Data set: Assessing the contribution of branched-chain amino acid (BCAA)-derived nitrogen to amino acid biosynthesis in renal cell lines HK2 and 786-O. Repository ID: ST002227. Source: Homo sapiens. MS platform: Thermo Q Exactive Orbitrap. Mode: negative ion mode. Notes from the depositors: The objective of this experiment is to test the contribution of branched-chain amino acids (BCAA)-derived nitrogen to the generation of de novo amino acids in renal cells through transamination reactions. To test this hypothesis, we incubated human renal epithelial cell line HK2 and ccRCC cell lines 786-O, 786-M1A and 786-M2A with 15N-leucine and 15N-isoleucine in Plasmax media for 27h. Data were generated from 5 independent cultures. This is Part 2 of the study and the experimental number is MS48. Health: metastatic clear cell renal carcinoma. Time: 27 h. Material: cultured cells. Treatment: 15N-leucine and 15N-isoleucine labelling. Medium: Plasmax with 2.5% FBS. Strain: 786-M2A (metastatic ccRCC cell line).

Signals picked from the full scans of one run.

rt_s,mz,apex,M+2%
155,92.021,2.0e5,-
155,478.293,1.8e5,-
155,582.340,1.1e5,-
155,480.309,1.0e5,-
155,436.283,7.1e4,-
155,168.030,6.0e4,-
156,138.019,5.7e5,-
156,76.970,2.3e5,-
156,115.003,1.9e5,-
156,152.986,1.6e5,-
156,189.076,1.6e5,-
157,366.165,9.5e5,-
157,160.043,9.0e5,-
157,203.049,7.9e5,-
157,267.064,6.0e5,-
157,138.086,4.8e5,-
157,448.364,4.8e5,-
157,240.103,3.8e5,-
157,146.028,3.6e5,-
157,388.146,3.3e5,-
157,223.074,3.2e5,-
157,178.051,3.0e5,-
157,117.055,2.6e5,-
157,126.061,2.2e5,-
157,181.070,2.0e5,-
157,460.327,1.9e5,-
157,375.030,1.8e5,-
157,272.015,8.3e4,-
157,204.058,7.3e4,-
157,111.045,6.5e4,-
157,99.009,5.7e4,-
158,153.071,7.2e5,-
158,402.192,6.7e5,-
158,85.029,4.7e5,-
158,194.048,2.8e5,-
158,136.070,2.6e5,-
158,191.082,2.0e5,-
158,246.077,1.8e5,-
158,524.297,1.6e5,-
158,169.061,1.6e5,-
158,170.082,1.5e5,-
158,156.066,8.9e4,-
160,245.056,3.5e5,-
160,311.028,2.4e5,-
160,137.035,1.9e5,-
160,454.316,1.6e5,-
160,433.117,1.1e5,-
161,268.059,8.3e5,-
161,116.928,4.7e5,-
161,435.024,2.1e5,-
161,162.023,7.8e4,-
161,416.992,7.3e4,-
161,199.133,5.9e4,-
162,107.934,2.9e5,-
162,219.163,1.0e5,-
162,213.011,7.9e4,-
162,280.981,6.1e4,-
163,125.900,2.5e5,-
166,105.936,6.2e5,-
166,116.928,5.2e5,-
166,170.996,3.7e5,-
166,88.040,1.3e5,-
166,114.901,5.6e4,-
167,89.024,5.6e5,-
167,207.829,8.7e4,-
167,244.170,6.5e4,-
169,219.184,9.4e4,-
169,223.028,6.7e4,-
169,130.095,5.8e4,-
170,157.123,9.5e5,-
170,146.966,3.6e5,-
170,426.286,3.0e5,-
170,203.834,2.1e5,-
170,76.970,2.0e5,-
170,218.113,1.6e5,-
171,84.009,3.8e5,-
171,189.033,3.2e5,-
171,300.027,2.0e5,-
171,146.082,1.9e5,-
171,368.031,1.3e5,-
171,318.028,6.3e4,-
172,129.092,5.4e5,-
172,322.076,2.1e5,-
172,298.029,2.1e5,-
172,346.049,1.2e5,-
172,211.133,7.4e4,-
172,321.080,6.7e4,-
174,281.098,8.4e5,-
174,437.213,8.0e5,-
174,121.029,6.6e5,-
174,240.085,5.3e5,-
174,392.068,4.5e5,9
174,130.051,3.9e5,-
174,303.080,2.2e5,-
174,262.067,1.5e5,-
174,219.164,9.9e4,-
174,94.993,6.7e4,-
174,459.195,6.3e4,-
174,155.046,6.2e4,-
174,180.033,6.1e4,-
